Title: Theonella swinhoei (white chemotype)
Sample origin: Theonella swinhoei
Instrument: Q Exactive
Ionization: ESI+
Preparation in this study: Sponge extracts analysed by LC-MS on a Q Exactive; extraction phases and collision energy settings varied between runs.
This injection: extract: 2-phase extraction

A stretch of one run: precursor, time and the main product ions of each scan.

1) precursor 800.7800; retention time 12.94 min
mz & Abund \\
209.0964 & 1000 \\
181.1012 & 264 \\
210.0994 & 165 \\
120.0811 & 129 \\
226.1232 & 110 \\
166.0780 & 106 \\
194.0731 & 62 \\
165.0702 & 49 \\
182.1049 & 23 \\
184.1123 & 23 \\

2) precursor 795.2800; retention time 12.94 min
mz & Abund \\
209.0963 & 1000 \\
181.1013 & 246 \\
120.0813 & 182 \\
210.0996 & 181 \\
166.0781 & 136 \\
226.1233 & 109 \\
194.0732 & 41 \\
165.0699 & 40 \\
182.1050 & 40 \\
219.0927 & 40 \\

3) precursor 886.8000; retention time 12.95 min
mz & Abund \\
209.0963 & 1000 \\
181.1015 & 263 \\
226.1230 & 248 \\
210.1001 & 211 \\
796.2761 & 60 \\
774.2728 & 60 \\
166.0766 & 58 \\
323.2594 & 51 \\
540.8268 & 49 \\
760.0536 & 48 \\

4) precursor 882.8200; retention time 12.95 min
mz & Abund \\
209.0964 & 1000 \\
181.1015 & 313 \\
210.1005 & 155 \\
226.1225 & 136 \\
166.0778 & 124 \\
804.3124 & 78 \\
802.3145 & 69 \\
165.0702 & 66 \\
194.0731 & 53 \\
182.1043 & 51 \\

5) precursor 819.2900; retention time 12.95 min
mz & Abund \\
209.0964 & 1000 \\
181.1014 & 280 \\
210.0998 & 212 \\
120.0812 & 138 \\
226.1226 & 126 \\
166.0780 & 122 \\
165.0701 & 71 \\
194.0732 & 57 \\
184.1118 & 33 \\
191.0859 & 32 \\

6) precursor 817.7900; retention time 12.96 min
mz & Abund \\
209.0964 & 1000 \\
181.1013 & 307 \\
210.0997 & 172 \\
120.0812 & 133 \\
166.0781 & 118 \\
226.1226 & 99 \\
165.0699 & 61 \\
194.0731 & 54 \\
182.1048 & 51 \\
184.1122 & 25 \\

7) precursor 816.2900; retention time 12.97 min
mz & Abund \\
209.0964 & 1000 \\
181.1012 & 281 \\
120.0813 & 144 \\
210.1003 & 130 \\
226.1230 & 114 \\
166.0784 & 99 \\
165.0703 & 54 \\
184.1116 & 51 \\
194.0726 & 35 \\
182.1052 & 29 \\

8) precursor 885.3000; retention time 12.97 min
mz & Abund \\
209.0964 & 1000 \\
181.1014 & 285 \\
210.0996 & 208 \\
226.1226 & 166 \\
166.0777 & 114 \\
165.0700 & 98 \\
796.7689 & 86 \\
804.3157 & 75 \\
182.1045 & 73 \\
194.0728 & 45 \\

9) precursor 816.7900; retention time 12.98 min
mz & Abund \\
209.0965 & 1000 \\
181.1015 & 239 \\
210.0999 & 167 \\
166.0781 & 153 \\
120.0812 & 123 \\
226.1227 & 107 \\
165.0699 & 63 \\
194.0732 & 50 \\
219.0916 & 46 \\
191.0842 & 42 \\

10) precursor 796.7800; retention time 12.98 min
mz & Abund \\
209.0963 & 1000 \\
181.1014 & 270 \\
210.0998 & 203 \\
226.1230 & 178 \\
120.0809 & 166 \\
166.0781 & 76 \\
194.0725 & 71 \\
165.0699 & 67 \\
184.1140 & 56 \\
182.1045 & 53 \\

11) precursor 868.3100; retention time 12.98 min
mz & Abund \\
209.0965 & 1000 \\
181.1013 & 394 \\
166.0776 & 229 \\
210.0995 & 229 \\
226.1230 & 131 \\
165.0700 & 95 \\
120.0808 & 75 \\
194.0729 & 75 \\
182.1048 & 72 \\
219.0911 & 29 \\

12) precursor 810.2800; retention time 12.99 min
mz & Abund \\
209.0964 & 1000 \\
181.1015 & 279 \\
210.0997 & 163 \\
120.0812 & 141 \\
166.0781 & 121 \\
226.1227 & 112 \\
165.0702 & 74 \\
182.1046 & 55 \\
194.0728 & 52 \\
184.1122 & 45 \\

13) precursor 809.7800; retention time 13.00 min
mz & Abund \\
209.0964 & 1000 \\
181.1013 & 293 \\
210.1000 & 163 \\
120.0812 & 150 \\
226.1234 & 111 \\
166.0777 & 99 \\
165.0701 & 65 \\
194.0728 & 50 \\
184.1128 & 48 \\
182.1053 & 43 \\

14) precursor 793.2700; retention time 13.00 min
mz & Abund \\
209.0963 & 1000 \\
181.1014 & 300 \\
210.0996 & 132 \\
120.0812 & 125 \\
166.0783 & 117 \\
226.1225 & 97 \\
184.1124 & 34 \\
194.0735 & 33 \\
209.0761 & 32 \\
219.0924 & 30 \\

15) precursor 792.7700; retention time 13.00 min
mz & Abund \\
209.0962 & 1000 \\
181.1015 & 279 \\
210.1005 & 146 \\
166.0778 & 140 \\
120.0813 & 137 \\
226.1227 & 117 \\
182.1052 & 47 \\
194.0731 & 43 \\
165.0703 & 35 \\
184.1125 & 33 \\

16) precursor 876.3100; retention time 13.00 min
mz & Abund \\
209.0964 & 1000 \\
181.1014 & 355 \\
210.0997 & 191 \\
166.0780 & 174 \\
226.1232 & 171 \\
165.0701 & 94 \\
194.0725 & 74 \\
182.1050 & 59 \\
191.0849 & 45 \\
219.0920 & 25 \\

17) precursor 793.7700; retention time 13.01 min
mz & Abund \\
209.0964 & 1000 \\
181.1016 & 362 \\
210.0998 & 161 \\
120.0813 & 146 \\
226.1231 & 137 \\
166.0781 & 122 \\
194.0730 & 74 \\
165.0701 & 36 \\
184.1129 & 33 \\
182.1053 & 33 \\

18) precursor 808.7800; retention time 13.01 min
mz & Abund \\
209.0965 & 1000 \\
181.1013 & 304 \\
210.0997 & 162 \\
120.0812 & 144 \\
226.1225 & 113 \\
166.0783 & 100 \\
194.0728 & 72 \\
165.0697 & 57 \\
184.1127 & 49 \\
219.0916 & 21 \\

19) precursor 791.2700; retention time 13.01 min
mz & Abund \\
209.0964 & 1000 \\
181.1016 & 256 \\
166.0774 & 137 \\
226.1227 & 122 \\
120.0809 & 118 \\
210.0994 & 113 \\
789.4711 & 42 \\
194.0732 & 39 \\
184.1121 & 36 \\
585.8262 & 31 \\

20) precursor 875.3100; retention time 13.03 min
mz & Abund \\
209.0964 & 1000 \\
181.1014 & 361 \\
226.1232 & 188 \\
210.0999 & 157 \\
166.0782 & 154 \\
165.0700 & 126 \\
194.0725 & 96 \\
182.1050 & 61 \\
191.0854 & 52 \\
219.0921 & 20 \\

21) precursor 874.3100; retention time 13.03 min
mz & Abund \\
209.0964 & 1000 \\
181.1015 & 312 \\
226.1228 & 185 \\
210.0999 & 166 \\
166.0780 & 147 \\
194.0730 & 83 \\
165.0698 & 79 \\
182.1045 & 44 \\
219.0913 & 42 \\
191.0859 & 24 \\

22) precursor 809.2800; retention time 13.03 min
mz & Abund \\
209.0964 & 1000 \\
181.1014 & 320 \\
120.0812 & 162 \\
210.0998 & 146 \\
166.0778 & 128 \\
226.1229 & 85 \\
165.0704 & 77 \\
194.0733 & 65 \\
184.1122 & 42 \\
219.0925 & 26 \\

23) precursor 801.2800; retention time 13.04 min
mz & Abund \\
209.0964 & 1000 \\
181.1013 & 264 \\
210.1000 & 141 \\
120.0812 & 120 \\
166.0782 & 98 \\
226.1229 & 96 \\
194.0726 & 62 \\
165.0703 & 62 \\
182.1045 & 44 \\
191.0860 & 26 \\

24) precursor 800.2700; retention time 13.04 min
mz & Abund \\
209.0964 & 1000 \\
181.1014 & 286 \\
210.0996 & 140 \\
166.0780 & 128 \\
120.0813 & 126 \\
226.1226 & 103 \\
307.2632 & 74 \\
194.0730 & 62 \\
165.0703 & 38 \\
184.1121 & 33 \\

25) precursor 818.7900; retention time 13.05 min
mz & Abund \\
209.0964 & 1000 \\
181.1015 & 290 \\
210.1000 & 210 \\
120.0814 & 150 \\
166.0780 & 143 \\
226.1230 & 103 \\
165.0700 & 83 \\
194.0732 & 67 \\
184.1124 & 59 \\
182.1043 & 55 \\

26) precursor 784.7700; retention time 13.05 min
mz & Abund \\
209.0961 & 1000 \\
181.1013 & 410 \\
166.0780 & 116 \\
210.0997 & 104 \\
226.1238 & 95 \\
120.0810 & 68 \\
334.3932 & 60 \\
678.8270 & 59 \\
741.2772 & 55 \\
228.9396 & 41 \\

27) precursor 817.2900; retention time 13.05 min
mz & Abund \\
209.0965 & 1000 \\
181.1013 & 268 \\
210.1001 & 144 \\
166.0780 & 137 \\
120.0813 & 129 \\
226.1230 & 89 \\
165.0702 & 63 \\
194.0730 & 27 \\
219.0915 & 21 \\

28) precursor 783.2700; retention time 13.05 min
mz & Abund \\
209.0965 & 1000 \\
181.1013 & 410 \\
210.0999 & 154 \\
166.0776 & 106 \\
226.1228 & 98 \\
696.6732 & 82 \\
120.0807 & 82 \\
165.0701 & 67 \\
182.1041 & 65 \\
155.1945 & 54 \\

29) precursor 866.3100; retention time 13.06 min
mz & Abund \\
209.0965 & 1000 \\
181.1014 & 331 \\
166.0781 & 166 \\
210.0995 & 152 \\
226.1232 & 139 \\
165.0699 & 96 \\
194.0734 & 84 \\
182.1049 & 61 \\
191.0858 & 59 \\
219.0919 & 55 \\

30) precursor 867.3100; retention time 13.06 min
mz & Abund \\
209.0963 & 1000 \\
181.1014 & 342 \\
166.0782 & 167 \\
210.0997 & 157 \\
226.1232 & 107 \\
194.0726 & 82 \\
165.0701 & 78 \\
120.0810 & 64 \\
182.1046 & 58 \\
191.0852 & 47 \\
